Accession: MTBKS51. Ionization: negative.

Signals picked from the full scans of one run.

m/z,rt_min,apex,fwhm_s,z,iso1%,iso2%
500.917,0.71,2.9e2,3,-,-,-
502.916,0.71,2.2e2,3,-,-,-
386.939,0.71,2.0e2,3,-,-,-
388.940,0.71,1.1e2,3,-,-,-
387.945,0.71,1.0e2,3,-,-,-
730.878,0.71,6.3e1,2,-,-,-
272.958,0.72,6.5e2,4,-,-,-
288.936,0.72,4.9e2,4,1,26,22
516.894,0.72,3.4e2,3,1,48,56
114.988,0.72,3.1e2,5,-,-,-
174.956,0.72,2.9e2,5,1,6,-
501.920,0.72,1.8e2,3,-,-,-
532.873,0.72,1.7e2,2,1,35,-
418.896,0.72,1.3e2,3,-,-,-
130.975,0.72,1.0e2,2,-,-,-
616.896,0.72,1.0e2,2,-,-,-
744.854,0.72,8.1e1,3,-,-,-
745.859,0.72,7.3e1,3,-,-,-
115.992,0.72,6.0e1,4,-,-,-
402.916,0.73,3.4e2,4,1,38,-
273.964,0.73,2.1e2,3,-,-,-
630.872,0.73,1.5e2,3,-,-,-
304.915,0.73,1.1e2,3,-,-,-
504.912,0.73,7.3e1,3,-,-,-
242.940,0.76,7.3e2,2,1,20,26
158.978,0.76,7.1e2,6,1,19,19
326.903,0.76,5.9e2,2,-,-,-
410.862,0.76,5.4e2,2,-,-,-
328.901,0.76,2.1e2,2,-,-,-
215.046,0.77,1.1e2,2,-,-,-
380.842,0.78,1.5e3,3,-,-,-
548.762,0.78,1.3e3,3,-,-,-
464.802,0.78,1.2e3,3,-,-,-
632.723,0.78,1.1e3,3,-,-,-
800.645,0.78,9.7e2,3,-,-,-
716.684,0.78,9.6e2,3,-,-,-
884.607,0.78,7.5e2,2,-,-,-
802.648,0.78,6.8e2,3,-,-,-
718.684,0.78,6.7e2,2,-,-,-
550.762,0.78,6.4e2,3,-,-,-
886.604,0.78,6.1e2,3,-,-,-
634.722,0.78,5.9e2,3,-,-,-
968.569,0.78,5.3e2,2,-,-,-
1054.537,0.78,5.1e2,2,-,-,-
970.572,0.78,4.8e2,3,-,-,-
382.842,0.78,4.6e2,3,-,-,-
466.802,0.78,4.6e2,3,-,-,-
298.883,0.78,4.1e2,3,-,-,-
1306.419,0.78,4.1e2,3,1,40,-
1390.384,0.78,3.9e2,3,-,-,-
1220.455,0.78,3.0e2,3,-,-,-
720.688,0.78,1.8e2,3,-,-,-
280.910,0.78,1.4e2,3,-,-,-
1475.345,0.78,1.3e2,2,-,-,-
784.669,0.78,1.1e2,2,-,-,-
297.888,0.78,9.4e1,2,-,-,-
468.803,0.78,7.6e1,2,-,-,-
1424.360,0.78,6.6e1,2,-,-,-
212.922,0.79,5.5e2,4,-,-,-
112.986,0.79,1.6e2,3,-,-,-
1183.442,0.79,7.8e1,2,-,-,-
128.958,0.80,2.8e3,4,-,-,-
806.602,0.80,1.4e3,3,-,-,-
808.600,0.80,1.0e3,2,-,-,-
722.639,0.80,8.9e2,2,-,-,-
638.679,0.80,8.4e2,2,-,-,-
554.721,0.80,7.0e2,3,-,-,-
640.682,0.80,5.0e2,2,-,-,-
810.600,0.80,3.3e2,2,-,-,-
130.960,0.80,2.7e2,3,-,-,-
1478.301,0.80,1.7e2,3,-,-,-
760.833,0.80,9.3e1,4,-,-,-
470.760,0.80,8.2e2,2,-,-,-
302.839,0.80,8.2e2,2,-,-,-
812.565,0.80,5.3e2,2,-,-,-
728.602,0.80,4.8e2,2,-,-,-
472.760,0.80,3.4e2,2,-,-,-
129.965,0.80,1.0e2,4,-,-,-
257.067,0.81,4.1e2,3,-,-,-
598.868,0.81,1.3e2,2,-,-,-
676.867,0.81,1.1e2,2,-,-,-
173.104,0.82,7.7e2,3,-,-,-
131.083,0.82,2.2e2,5,-,-,-
104.035,0.83,8.9e2,2,-,-,-
131.047,0.83,7.6e2,2,-,-,-
145.060,0.84,1.4e3,2,-,-,-
135.922,0.85,2.5e2,2,-,-,-
333.062,0.85,2.5e2,5,-,-,-
162.939,0.85,1.7e3,2,-,-,-
195.051,0.85,2.1e2,3,-,-,-
674.658,0.85,1.4e2,2,-,-,-
102.057,0.86,7.6e1,3,-,-,-
259.024,0.87,9.8e1,5,-,-,-
602.999,0.88,1.8e2,4,-,-,-
165.041,0.88,1.0e2,5,-,-,-
353.090,0.89,1.7e2,2,-,-,-
333.058,0.89,1.2e2,3,-,-,-
478.143,0.90,6.6e1,3,-,-,-
316.743,0.91,2.5e2,7,-,-,-
318.739,0.91,1.2e2,2,-,-,-
126.908,0.91,1.1e2,5,-,-,-
738.927,0.91,7.9e1,4,-,-,-
565.044,0.92,6.7e2,14,1,23,6
606.070,0.92,2.0e2,5,1,22,-
535.038,0.92,8.2e1,4,-,-,-
700.971,0.92,7.0e1,3,-,-,-
575.009,0.93,1.5e2,4,-,-,-
439.081,0.94,9.9e2,3,-,-,-
404.108,0.94,3.4e2,4,-,-,-
854.072,0.94,2.3e2,4,-,-,-
819.129,0.94,1.8e2,4,-,-,-
478.991,0.94,1.3e2,5,-,-,-
791.032,0.95,3.5e3,3,1,27,31
718.147,0.95,3.3e3,2,-,-,-
377.032,0.95,3.0e3,2,-,-,-
378.032,0.95,2.5e3,2,-,-,-
799.064,0.95,2.2e3,2,1,30,29
376.624,0.95,1.6e3,2,-,-,-
753.078,0.95,1.5e3,2,-,-,-
880.202,0.95,8.1e2,2,1,31,22
455.996,0.95,6.7e2,2,-,-,-
720.147,0.95,6.4e2,2,-,-,-
764.138,0.95,5.3e2,2,1,31,-
755.075,0.95,3.7e2,2,-,-,-
1214.067,0.95,3.0e2,3,-,-,-
501.982,0.95,2.5e2,2,-,-,-
601.131,0.95,1.8e2,3,-,-,-
926.183,0.95,1.8e2,2,1,89,-
1283.143,0.95,1.7e2,2,-,-,-
194.929,0.95,1.7e2,3,-,-,-
1216.077,0.95,1.7e2,2,-,-,-
1208.042,0.95,1.5e2,3,-,-,-
342.113,0.95,1.5e2,3,-,-,-
209.066,0.95,1.2e2,4,-,-,-
290.986,0.95,1.2e2,2,-,-,-
1416.196,0.95,1.1e2,3,-,-,-
803.071,0.95,1.1e2,2,-,-,-
937.980,0.95,8.4e1,5,-,-,-
775.064,0.95,8.2e1,2,-,-,-
441.086,0.95,7.6e1,4,-,-,-
1230.047,0.95,7.0e1,2,-,-,-
771.062,0.95,6.5e1,4,-,-,-
195.039,0.95,6.3e1,4,-,-,-
837.021,0.96,1.9e3,3,1,29,38
424.027,0.96,1.3e3,3,-,-,-
423.033,0.96,1.2e3,3,-,-,-
883.016,0.96,2.8e2,5,-,-,-
1206.038,0.96,2.7e2,3,-,-,-
358.028,0.96,2.6e2,2,-,-,-
1039.140,0.96,2.6e2,3,1,54,31
1252.030,0.96,2.5e2,3,1,44,-
436.047,0.96,2.5e2,3,-,-,-
1020.206,0.96,1.7e2,3,-,-,-
885.012,0.96,1.4e2,3,-,-,-
900.096,0.96,1.2e2,3,-,-,-
179.056,0.96,1.1e2,3,-,-,-
857.150,0.96,1.0e2,2,-,-,-
1085.133,0.96,9.5e1,3,-,-,-
1298.051,0.96,9.3e1,3,-,-,-
590.017,0.96,8.8e1,3,-,-,-
643.174,0.96,7.7e1,4,-,-,-
559.959,0.96,7.4e1,6,-,-,-
175.025,0.96,2.7e2,5,-,-,-
540.054,0.96,1.8e2,4,-,-,-
449.972,0.96,8.8e1,4,-,-,-
323.031,0.96,7.5e1,7,-,-,-
893.001,0.96,7.2e1,4,-,-,-
926.961,0.97,2.4e2,6,1,33,-
557.949,0.97,2.3e2,6,-,-,-
972.950,0.97,1.5e2,4,-,-,-
337.078,0.97,9.5e1,3,-,-,-
894.006,0.97,8.0e1,5,-,-,-
511.961,0.98,7.0e2,9,1,16,26
115.004,0.98,2.0e2,11,-,-,-
512.970,0.98,1.1e2,4,-,-,-
548.016,0.98,8.4e1,2,-,-,-
133.014,0.99,1.8e2,9,-,-,-
783.808,1.01,7.0e1,4,-,-,-
647.884,1.02,1.6e2,4,-,-,-
232.886,1.02,9.4e1,5,-,-,-
602.996,1.07,6.7e1,10,-,-,-
548.010,1.09,6.5e1,9,-,-,-
344.034,1.21,1.2e2,7,1,21,-
359.994,1.22,8.5e1,6,-,-,-
175.025,1.23,2.7e2,6,-,-,-
424.025,1.31,1.5e3,3,1,14,9
423.032,1.31,1.5e3,3,-,-,-
883.008,1.31,8.0e2,2,-,-,-
358.026,1.31,4.0e2,3,-,-,-
422.518,1.31,1.8e2,2,-,-,-
846.053,1.31,1.2e2,3,-,-,-
557.949,1.31,1.2e2,4,-,-,-
643.161,1.32,6.4e1,2,-,-,-
337.077,1.35,2.3e2,4,-,-,-
167.022,1.38,7.0e1,5,-,-,-
179.047,1.43,8.8e1,7,-,-,-
344.033,1.44,3.0e2,9,1,16,14
338.067,1.44,8.5e1,6,-,-,-
330.036,1.44,6.4e1,10,-,-,-
272.089,1.45,3.6e2,9,1,14,-
